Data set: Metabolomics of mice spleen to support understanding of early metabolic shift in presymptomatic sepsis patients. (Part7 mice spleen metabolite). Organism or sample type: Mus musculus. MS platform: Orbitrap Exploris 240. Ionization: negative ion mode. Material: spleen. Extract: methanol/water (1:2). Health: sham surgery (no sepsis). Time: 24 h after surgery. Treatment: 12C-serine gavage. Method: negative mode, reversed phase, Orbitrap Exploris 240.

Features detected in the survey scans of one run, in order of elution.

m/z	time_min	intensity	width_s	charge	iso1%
417.917	1.46	1.8e5	2	-	-
257.995	1.46	1.7e5	3	-	-
220.083	1.46	1.6e5	3	-	-
247.966	1.46	1.4e5	3	-	-
295.968	1.46	1.3e5	3	-	-
267.994	1.46	1.2e5	3	-	-
88.040	1.46	1.2e5	3	-	-
226.996	1.46	1.2e5	4	-	-
248.974	1.46	1.0e5	3	-	-
119.035	1.46	9.4e4	2	-	-
259.003	1.46	9.0e4	3	-	-
239.929	1.46	7.4e4	4	-	-
258.979	1.46	7.2e4	2	-	-
275.047	1.46	5.3e4	3	-	-
276.114	1.46	4.5e4	3	-	-
101.024	1.46	4.0e4	3	-	-
371.912	1.46	3.7e4	2	-	-
259.986	1.48	1.5e5	3	-	-
260.089	1.48	1.2e5	3	-	-
308.971	1.48	1.1e5	3	-	-
319.000	1.48	8.9e4	4	-	-
365.005	1.48	7.5e4	3	-	-
580.851	1.48	3.9e4	3	-	-
344.947	1.49	1.2e5	4	1	17
239.903	1.49	1.1e5	16	-	-
354.976	1.49	9.2e4	3	-	-
565.048	1.49	4.8e4	5	-	-
219.845	1.50	1.7e5	4	-	-
273.910	1.50	1.6e5	3	-	-
209.834	1.50	1.4e5	4	-	-
221.842	1.50	1.3e5	4	-	-
197.808	1.50	1.2e5	4	-	-
237.934	1.50	1.2e5	3	-	-
153.913	1.50	1.1e5	4	-	-
275.907	1.50	1.1e5	3	-	-
169.907	1.50	4.5e4	4	-	-
265.851	1.50	4.0e4	4	-	-
155.874	1.51	2.8e5	5	-	-
157.872	1.51	2.0e5	4	-	-
163.847	1.51	1.9e5	4	-	-
161.850	1.51	1.7e5	4	-	-
229.874	1.51	1.7e5	6	-	-
199.899	1.51	1.5e5	6	-	-
187.874	1.51	1.5e5	4	-	-
219.863	1.51	1.4e5	4	-	-
238.875	1.51	1.2e5	5	-	-
129.867	1.51	1.1e5	4	-	-
148.879	1.51	1.1e5	5	-	-
189.871	1.51	1.1e5	4	-	-
213.873	1.51	9.4e4	4	-	-
257.914	1.51	7.1e4	6	-	-
123.878	1.51	7.1e4	4	-	-
220.909	1.51	6.5e4	3	-	-
143.884	1.51	6.4e4	4	-	-
265.890	1.51	5.5e4	4	-	-
165.844	1.51	5.4e4	4	-	-
231.871	1.51	5.3e4	6	-	-
275.919	1.51	4.9e4	3	-	-
240.872	1.51	4.9e4	3	-	-
178.880	1.51	4.6e4	4	-	-
283.856	1.51	4.4e4	3	-	-
141.912	1.51	4.1e4	4	-	-
103.920	1.51	3.6e4	10	-	-
129.936	1.52	2.6e5	4	-	-
163.941	1.52	1.9e5	13	-	-
179.936	1.52	1.4e5	17	-	-
123.902	1.52	1.3e5	4	-	-
173.926	1.52	1.3e5	4	-	-
248.904	1.52	1.1e5	3	-	-
223.902	1.52	9.5e4	6	-	-
144.923	1.52	8.8e4	4	-	-
228.846	1.52	7.6e4	4	-	-
465.787	1.52	7.2e4	6	1	28
210.880	1.52	6.9e4	3	-	-
293.885	1.52	6.6e4	5	-	-
119.908	1.52	6.3e4	4	-	-
91.912	1.52	6.3e4	4	-	-
230.843	1.52	5.1e4	5	-	-
252.916	1.52	4.3e4	4	-	-
496.790	1.52	4.0e4	4	-	-
463.794	1.52	3.9e4	4	-	-
155.910	1.52	3.7e4	4	-	-
302.055	1.53	1.5e5	3	-	-
85.947	1.53	7.5e4	4	-	-
260.089	1.55	2.9e5	3	-	-
232.931	1.55	2.3e5	3	1	12
316.000	1.55	2.0e5	2	-	-
246.110	1.55	2.0e5	4	-	-
145.062	1.55	1.9e5	2	-	-
128.035	1.55	1.8e5	2	-	-
248.071	1.55	1.8e5	2	-	-
188.941	1.55	1.5e5	3	-	-
130.062	1.55	1.4e5	2	-	-
229.937	1.55	1.2e5	3	-	-
157.931	1.55	1.1e5	3	-	-
185.947	1.55	1.1e5	3	-	-
143.952	1.55	8.3e4	3	-	-
87.009	1.55	8.1e4	3	-	-
189.940	1.55	7.9e4	3	-	-
186.934	1.55	7.4e4	3	-	-
